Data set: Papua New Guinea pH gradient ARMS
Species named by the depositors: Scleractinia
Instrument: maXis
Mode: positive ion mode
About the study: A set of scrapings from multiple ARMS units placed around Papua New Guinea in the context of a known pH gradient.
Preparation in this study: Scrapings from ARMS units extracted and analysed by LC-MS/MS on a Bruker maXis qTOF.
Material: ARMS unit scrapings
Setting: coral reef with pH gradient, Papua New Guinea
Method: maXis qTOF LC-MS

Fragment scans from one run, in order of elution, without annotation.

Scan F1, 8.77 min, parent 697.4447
195.097	53
216.918	60
226.947	100
231.134	51
255.098	60
257.191	64
291.135	47
330.235	69
341.230	47
347.883	55
353.238	63
363.079	77
381.214	59
382.295	55
385.235	48
389.259	60
389.289	58
393.310	47
397.264	63
404.272	51
432.259	57
434.260	56
443.226	51
493.258	65
526.387	56
555.896	53
561.239	49
601.805	48
633.437	59
646.147	48
659.597	57
664.919	56
677.294	97
694.229	60
695.388	53
695.484	65

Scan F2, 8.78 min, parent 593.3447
145.095	13
216.945	10
226.957	13
287.186	12
293.150	10
297.074	16
310.301	13
312.197	12
320.858	14
321.061	14
342.102	14
354.245	13
367.065	16
389.132	11
411.217	18
431.056	16
433.398	11
444.271	10
455.329	11
465.374	15
512.345	14
522.326	13
524.265	11
525.388	100
526.396	77
526.467	17
527.384	12
541.682	11
561.363	11
563.317	13
575.330	13
577.375	12
589.401	10
590.378	13
591.259	10
591.400	13

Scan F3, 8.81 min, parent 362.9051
90.973	23
105.070	24
122.098	21
122.979	36
123.101	21
135.083	23
150.027	26
156.957	13
158.964	97
159.971	15
160.967	14
184.880	18
226.190	13
226.950	62
226.978	7
227.954	16
251.040	23
255.210	18
306.081	11
334.245	18
360.034	9
361.244	100
361.286	5
361.330	24

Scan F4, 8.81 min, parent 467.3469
94.072	76
105.072	49
107.963	65
119.080	84
147.116	38
158.963	33
164.151	66
175.974	29
181.076	38
189.161	51
203.095	20
203.177	33
221.975	69
222.147	32
241.889	44
245.110	59
252.237	60
263.243	60
265.129	43
265.174	45
267.155	66
296.163	51
298.119	60
313.789	32
313.951	48
315.127	66
341.242	71
373.341	40
423.324	59
423.381	21
424.323	49
439.323	45
442.330	76
443.349	49
451.279	39
465.354	100

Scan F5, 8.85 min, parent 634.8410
151.135	24
164.919	16
174.953	18
175.145	16
226.950	100
270.188	17
275.239	19
277.141	15
280.898	17
294.937	19
307.227	18
308.135	14
311.294	16
315.125	19
324.242	15
330.099	20
337.275	18
357.203	20
362.929	34
366.211	16
380.275	14
430.907	19
435.743	18
447.292	17
498.898	25
568.306	16
569.180	15
588.316	15
601.294	17
602.235	21
602.334	18
616.330	21
616.605	17
631.394	21
632.456	14
632.489	16

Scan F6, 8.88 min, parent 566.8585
131.047	9
132.973	11
133.099	9
142.936	11
158.963	28
180.108	10
207.032	12
226.951	100
228.961	10
235.063	10
241.195	6
251.008	9
261.105	8
285.142	6
294.942	9
360.894	8
387.359	8
419.169	6
422.966	9
430.308	9
445.332	8
453.373	7
466.359	7
478.393	8
495.218	6
496.308	10
498.319	9
499.105	6
501.344	6
502.401	7
516.338	7
525.422	6
532.351	10
534.337	12
564.440	7
565.344	11

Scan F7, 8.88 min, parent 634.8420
158.961	32
164.916	18
167.104	15
199.143	23
215.148	17
226.950	100
252.030	15
294.932	20
307.129	26
319.123	19
319.995	16
333.201	15
362.920	61
363.926	14
363.955	15
368.224	15
389.221	21
405.189	15
429.339	15
430.920	26
433.166	14
455.295	16
458.856	17
479.359	21
498.908	28
501.335	17
517.329	15
532.342	22
577.317	15
597.512	16
598.875	16
621.388	14
631.355	17
631.425	16
632.370	17
632.409	18

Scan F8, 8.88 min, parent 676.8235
147.118	17
200.954	49
211.113	15
226.953	15
227.950	13
235.133	14
241.025	15
251.178	13
257.146	16
273.097	14
316.151	17
336.227	14
336.930	21
340.047	13
361.242	14
375.223	15
393.276	14
421.208	13
430.903	15
477.331	20
565.249	15
583.228	17
584.227	18
585.234	15
587.262	33
588.272	47
589.274	18
589.309	14
590.276	14
593.122	13
601.210	13
616.267	16
644.251	17
646.405	17
673.462	14
675.277	100

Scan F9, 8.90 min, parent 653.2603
172.114	13
200.950	9
219.134	9
226.951	25
243.942	16
289.254	9
308.096	8
315.131	9
329.123	9
346.244	8
378.197	14
383.179	9
387.237	9
461.169	9
479.250	9
489.304	14
497.364	8
501.228	16
502.236	8
503.244	8
507.288	10
530.214	9
562.253	9
565.275	12
566.289	100
567.294	51
593.271	30
594.253	9
594.344	9
597.228	9
599.250	9
599.854	12
621.266	19
650.262	8
651.329	9
651.421	17

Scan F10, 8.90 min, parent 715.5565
116.071	60
125.055	35
242.939	30
261.118	49
275.923	25
285.216	28
293.111	27
310.929	25
323.196	24
336.931	29
339.182	39
348.258	28
352.281	100
355.129	44
358.249	29
365.354	30
368.316	25
370.228	30
375.315	27
377.156	29
387.237	26
399.246	24
425.212	30
472.923	29
492.847	29
545.198	31
570.480	27
573.274	37
593.859	26
649.272	34
655.504	24
695.520	34
697.500	37
713.403	45
713.441	52
713.477	25

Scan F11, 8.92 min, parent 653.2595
129.983	42
158.965	36
164.922	34
173.084	43
200.952	59
223.129	37
226.948	52
242.942	31
243.942	65
244.978	31
268.976	33
317.143	36
330.862	38
337.272	33
378.919	34
379.887	32
382.852	33
383.218	35
385.238	32
393.229	36
534.273	55
557.014	34
565.271	35
565.865	33
566.287	100
567.299	40
568.303	37
579.266	32
584.311	31
597.255	37
617.501	32
619.297	33
621.263	45
635.300	75
636.283	33
651.284	33

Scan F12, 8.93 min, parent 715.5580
119.049	48
158.962	88
199.098	52
205.187	62
209.143	44
210.102	44
226.952	100
243.948	63
250.249	64
268.936	58
269.162	46
277.194	41
279.222	59
288.921	50
289.115	49
297.139	46
304.964	60
310.931	54
352.286	99
353.298	64
361.265	45
378.912	83
385.235	43
408.320	78
411.341	66
430.913	43
439.280	54
449.251	45
450.226	46
537.258	69
596.195	56
646.411	47
649.287	69
682.336	64
700.447	42
712.394	50

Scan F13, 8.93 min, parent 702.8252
138.088	11
145.097	13
201.156	12
226.950	100
244.169	13
281.154	12
293.163	9
294.946	16
314.896	11
319.028	10
338.182	10
348.322	9
349.269	10
350.319	9
357.082	10
361.190	9
362.918	21
369.268	12
378.910	10
381.180	9
403.041	13
429.368	10
430.920	16
434.274	21
435.277	14
476.332	10
515.448	11
519.745	11
553.244	10
565.297	12
633.370	11
637.260	20
637.292	27
638.326	10
657.387	11
685.459	10

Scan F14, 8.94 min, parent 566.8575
142.931	16
158.964	41
159.119	15
171.123	10
173.013	13
185.018	15
189.166	10
196.099	15
197.073	12
200.953	11
209.120	14
226.952	100
239.157	11
241.239	14
245.156	15
251.005	10
294.921	9
338.263	16
370.274	11
390.023	10
434.273	10
435.323	11
453.340	11
479.260	11
487.389	9
504.228	13
525.396	9
527.071	11
534.365	15
538.274	10
550.439	10
551.383	11
551.995	11
564.375	10
564.465	12
565.356	11

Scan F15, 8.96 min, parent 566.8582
90.979	11
107.963	11
139.039	15
142.938	11
157.102	15
158.964	29
159.963	12
161.131	12
173.131	18
202.055	13
203.097	12
210.128	12
211.032	12
226.952	100
251.011	13
259.145	19
284.132	13
287.096	11
289.139	16
299.904	14
325.161	14
329.261	11
341.168	14
362.917	10
401.932	16
429.352	17
453.340	14
455.211	13
461.290	21
465.252	14
497.454	16
513.341	14
532.233	15
533.869	16
547.288	12
548.429	11

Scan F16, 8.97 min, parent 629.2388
115.079	53
158.966	37
176.156	35
179.028	41
194.997	42
199.174	44
231.177	49
239.225	35
243.070	42
294.159	37
324.218	40
327.213	47
329.218	33
335.188	47
357.151	34
371.191	47
378.911	33
399.259	37
401.868	33
443.240	48
455.249	47
483.255	34
489.387	46
491.352	37
492.266	56
501.065	49
531.963	40
540.410	38
547.345	49
556.170	46
558.773	35
576.344	35
587.264	43
589.287	35
608.328	36
627.253	100

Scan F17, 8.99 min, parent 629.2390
161.121	90
193.085	94
223.073	66
226.954	93
261.155	84
267.161	68
282.953	63
285.103	82
301.140	68
301.219	66
307.189	76
333.282	75
339.161	68
342.213	60
343.223	78
345.254	59
355.235	63
357.267	71
359.223	60
371.237	66
403.282	59
407.176	100
417.131	75
491.154	78
509.399	78
547.340	63
550.337	65
550.398	82
553.147	99
571.395	72
579.487	66
589.306	68
626.270	85
626.411	72
627.268	73
627.424	66

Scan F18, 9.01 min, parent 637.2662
158.961	16
211.151	8
226.951	56
227.955	12
267.161	9
294.942	17
297.003	8
300.184	9
307.135	9
317.214	9
329.244	25
330.243	27
349.181	9
362.926	9
362.955	8
380.194	9
464.343	10
465.312	9
518.337	13
524.853	8
545.255	47
546.249	13
563.262	12
568.278	9
573.245	30
574.247	17
577.278	9
578.280	10
605.280	100
606.289	19
609.280	9
634.122	9
634.155	16
635.144	19
635.275	9
635.405	19

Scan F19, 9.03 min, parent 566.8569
135.056	8
149.099	9
158.964	56
169.099	11
173.081	15
173.139	13
181.114	13
200.956	13
201.114	11
226.952	100
228.955	12
233.069	8
236.151	10
236.907	12
251.024	10
277.185	10
285.177	9
291.184	12
294.159	9
294.930	12
296.163	9
299.184	7
310.912	13
318.882	8
335.265	7
372.161	14
375.270	9
398.234	8
414.035	12
424.336	9
429.204	8
440.354	10
493.299	14
499.187	12
529.285	9
564.404	14

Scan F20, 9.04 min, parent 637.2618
121.100	8
135.080	9
142.933	9
142.964	8
158.962	43
160.971	10
164.917	11
193.089	10
226.948	100
227.961	8
241.191	8
294.933	9
310.173	8
315.192	10
317.198	10
322.251	9
329.096	9
343.229	9
357.190	8
363.878	9
373.262	8
387.243	11
430.918	8
477.216	9
515.306	8
516.332	8
517.322	17
545.253	14
573.243	12
578.453	10
605.278	20
618.373	8
634.342	9
635.151	11
635.270	9
635.320	9

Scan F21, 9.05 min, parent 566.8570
90.976	10
109.101	14
118.968	8
155.045	9
158.962	33
185.131	8
194.088	10
195.093	7
198.101	12
225.091	7
226.949	100
227.952	13
251.089	9
260.160	7
261.153	8
271.008	6
291.066	9
292.991	8
294.933	5
312.164	6
338.074	7
340.160	8
362.918	7
363.275	7
391.221	11
392.328	9
431.339	8
466.340	7
468.371	6
498.339	8
512.166	5
525.425	6
527.256	6
532.340	9
564.364	10
565.337	6

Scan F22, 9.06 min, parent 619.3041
111.112	51
150.130	59
171.135	63
177.109	61
181.115	51
195.118	51
199.147	51
200.943	55
209.121	48
222.160	58
226.946	54
234.047	53
249.112	56
252.260	48
277.229	73
293.153	63
297.182	48
315.191	48
329.122	61
341.151	60
345.207	61
346.206	55
355.275	56
405.240	51
431.376	51
483.357	56
503.311	86
528.408	51
535.965	63
536.333	49
548.362	59
615.565	61
616.347	66
616.408	68
617.295	60
617.387	100

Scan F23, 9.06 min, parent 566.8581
97.101	10
121.065	13
147.117	11
158.961	53
159.970	8
217.152	10
221.129	15
226.949	100
227.957	16
228.000	9
228.945	15
230.936	10
275.175	11
281.203	11
295.138	9
301.988	12
308.133	13
327.182	10
329.205	12
331.186	13
340.156	12
345.314	11
355.259	9
362.278	12
362.918	12
367.936	10
393.223	12
406.346	12
411.279	15
429.287	10
430.988	11
431.322	9
438.265	11
492.752	11
535.278	12
551.375	9

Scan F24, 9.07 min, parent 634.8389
145.099	8
158.962	8
164.114	9
164.920	19
164.949	10
199.145	9
209.047	7
214.127	10
226.951	100
250.263	7
257.173	9
268.103	7
297.203	8
329.106	9
354.374	8
355.195	8
362.925	16
363.096	10
363.225	7
365.109	7
365.170	7
381.197	10
431.281	7
513.327	8
517.320	14
519.325	7
531.358	9
544.355	8
545.237	15
547.349	8
555.420	7
584.317	7
606.275	7
631.497	9
632.490	10
633.295	7

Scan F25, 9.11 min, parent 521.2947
136.042	19
142.938	100
144.934	16
181.156	15
226.939	21
235.212	17
251.127	15
252.877	9
264.933	11
316.132	19
329.230	15
385.175	7
408.894	17
420.889	12
425.252	10
450.393	12
451.250	9
452.216	15
461.318	17
485.385	14
494.332	12
501.396	11
517.925	6
519.172	11
519.235	9
519.371	19

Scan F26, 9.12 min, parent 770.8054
157.103	14
158.962	15
226.954	22
226.986	17
242.919	19
293.199	16
294.933	14
338.954	17
356.314	15
362.926	14
363.256	14
363.943	20
380.199	19
405.337	14
413.293	17
422.294	16
430.909	100
432.912	20
447.913	15
491.217	14
498.895	45
499.907	14
502.940	16
517.405	14
560.474	16
566.883	18
571.325	14
579.910	14
634.875	23
635.420	14
637.281	29
638.027	14
663.440	14
683.322	17
767.518	24
768.299	18

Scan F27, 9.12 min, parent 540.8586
129.992	16
132.986	15
158.977	23
178.056	8
182.075	16
197.970	6
200.952	100
226.948	21
232.913	19
251.174	12
310.917	11
315.195	14
321.231	15
328.224	5
345.159	13
351.216	17
353.139	16
360.319	9
366.232	10
388.859	18
407.322	13
410.437	21
415.269	11
424.407	16
440.285	9
467.506	18
476.313	11
479.362	10
483.345	15
494.234	11
497.296	11
525.357	12
538.358	26
539.246	12
539.292	10
539.355	15

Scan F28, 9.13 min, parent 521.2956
142.938	100
163.023	6
184.885	16
200.956	21
223.096	19
226.948	15
265.961	9
272.138	19
281.184	23
295.953	21
315.133	14
329.235	11
329.260	14
337.063	17
409.242	14
431.391	16
452.259	22
461.341	18
462.332	24
463.369	13
465.342	16
493.387	20
493.851	15
518.253	10
519.250	13
519.368	11

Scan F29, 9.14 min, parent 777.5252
129.992	81
158.969	80
200.956	100
227.944	59
228.949	83
233.157	83
237.105	70
283.083	85
285.223	83
310.175	71
315.122	61
351.202	64
358.219	71
370.921	55
378.960	57
383.312	94
385.270	80
403.321	65
405.370	72
413.261	59
424.130	77
437.880	61
443.340	77
507.244	58
530.810	71
583.863	62
627.386	83
638.277	71
639.293	62
641.240	85
641.401	67
774.437	59
774.576	58
774.769	58
775.554	62
775.617	59

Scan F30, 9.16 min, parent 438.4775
128.960	100
131.098	79
136.124	87
147.115	40
150.068	52
164.922	87
173.126	73
184.023	48
214.247	92
227.145	81
234.096	59
241.118	70
257.149	65
268.300	81
270.305	29
274.101	83
295.224	49
328.113	54
347.238	71
382.280	90
412.303	73
413.314	65
436.003	33
436.386	87

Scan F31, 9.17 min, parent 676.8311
97.099	18
109.099	18
111.119	21
125.095	16
154.130	18
158.967	21
177.160	33
193.081	19
199.095	17
200.951	81
212.193	18
218.919	16
220.178	16
223.206	15
226.957	16
240.232	18
265.960	19
268.941	17
336.927	63
337.209	18
338.338	100
339.346	48
377.172	21
379.925	15
405.907	16
541.417	17
573.245	15
585.255	15
588.268	55
594.301	16
616.260	16
617.258	15
643.240	36
673.516	15
674.493	21
675.270	36

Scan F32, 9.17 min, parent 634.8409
107.086	10
158.963	21
164.917	8
176.991	7
179.073	7
184.069	9
222.191	11
226.951	100
227.952	9
228.976	7
247.191	9
275.054	9
280.274	7
293.135	9
294.210	7
294.869	8
294.943	11
308.229	8
315.184	13
319.228	9
329.098	9
359.221	8
362.927	9
367.892	8
386.893	8
397.165	10
430.845	7
434.260	8
464.361	8
489.275	8
490.866	9
497.293	9
517.335	24
522.661	11
631.460	8
632.383	8

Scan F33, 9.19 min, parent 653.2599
134.106	22
149.130	19
158.962	19
174.949	21
200.952	19
289.216	18
313.118	29
317.089	21
337.165	20
343.196	21
345.208	20
351.161	18
359.221	19
362.935	43
395.173	20
446.799	19
449.259	24
465.221	19
465.251	29
472.932	19
480.231	19
497.306	22
504.248	21
513.335	18
521.351	37
534.236	22
535.266	67
579.265	99
580.258	33
581.269	45
594.280	100
595.289	28
621.268	61
622.262	26
650.536	25
651.291	29

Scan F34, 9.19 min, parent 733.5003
158.964	2
165.054	3
226.952	3
264.940	3
277.857	3
294.937	3
305.109	2
353.178	2
361.324	4
362.336	3
391.939	3
392.925	3
393.241	3
393.296	100
393.935	2
394.299	27
394.433	2
395.133	3
395.226	3
395.301	9
395.996	2
396.315	2
396.356	3
397.268	2
399.167	2
416.321	2
441.288	3
446.955	3
492.807	3
495.339	2
496.348	3
556.910	2
622.298	2
625.891	2
665.493	2
730.349	2

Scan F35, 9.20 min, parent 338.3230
91.055	17
93.067	31
95.083	44
97.065	42
97.100	35
100.076	29
100.112	16
104.888	17
107.085	53
109.100	100
111.078	21
111.116	29
114.091	90
121.100	54
123.117	50
125.098	36
125.131	19
129.114	21
135.121	46
136.131	19
139.110	24
142.123	18
149.130	31
150.140	20
153.128	33
154.159	17
156.141	16
156.175	18
170.154	17
184.201	16
240.242	18
256.254	20
264.277	17
296.333	18
303.323	23
321.323	22

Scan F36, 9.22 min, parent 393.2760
121.029	11
136.075	10
149.022	100
149.051	13
150.023	9
167.033	15
189.081	14
191.068	9
235.133	12
256.066	9
281.173	38
282.177	17
300.811	12
333.169	11
349.143	9
367.282	5
376.068	12
391.191	8
391.298	8

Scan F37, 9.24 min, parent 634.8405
107.963	8
135.139	11
158.965	35
164.927	8
217.118	8
226.765	11
226.952	100
227.959	8
265.962	7
273.170	10
280.211	9
280.264	7
281.148	7
282.270	10
293.173	9
294.945	10
307.259	8
313.172	9
320.252	9
326.907	9
349.113	8
352.240	9
362.162	8
362.928	14
385.243	8
413.266	8
434.219	8
479.373	8
487.266	10
512.894	9
518.331	7
529.450	8
570.452	8
596.326	8
632.487	11
632.572	8

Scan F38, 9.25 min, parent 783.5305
158.965	6
184.071	5
189.015	6
242.920	6
297.001	5
336.922	5
352.893	5
360.308	5
362.923	5
375.947	6
376.140	5
378.913	6
393.296	100
393.737	5
394.297	24
395.301	5
398.053	5
409.265	5
413.038	4
413.268	44
413.961	5
414.267	34
415.273	9
417.308	5
423.220	5
447.908	5
453.249	6
472.894	8
511.316	6
535.851	6
538.462	4
583.261	4
644.968	5
745.442	5
765.357	5
780.545	8

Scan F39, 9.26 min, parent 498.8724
109.099	11
111.116	11
121.098	11
123.111	6
158.867	6
158.964	100
173.096	5
191.175	10
224.093	10
226.949	39
227.010	8
228.951	8
248.102	6
273.185	6
294.938	9
295.087	9
313.104	10
329.234	8
331.224	9
334.229	8
337.285	8
338.181	6
383.120	7
413.273	9
418.358	8
421.330	6
422.332	7
465.263	6
482.392	10
496.277	9
496.321	7
496.363	9
496.536	7
496.548	11
497.297	8
497.364	23

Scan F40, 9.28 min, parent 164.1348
106.065	11
120.078	25
131.073	10
133.074	4
134.095	33
135.104	100
136.110	12
146.120	14
148.111	19
149.116	18
150.131	7
160.112	10
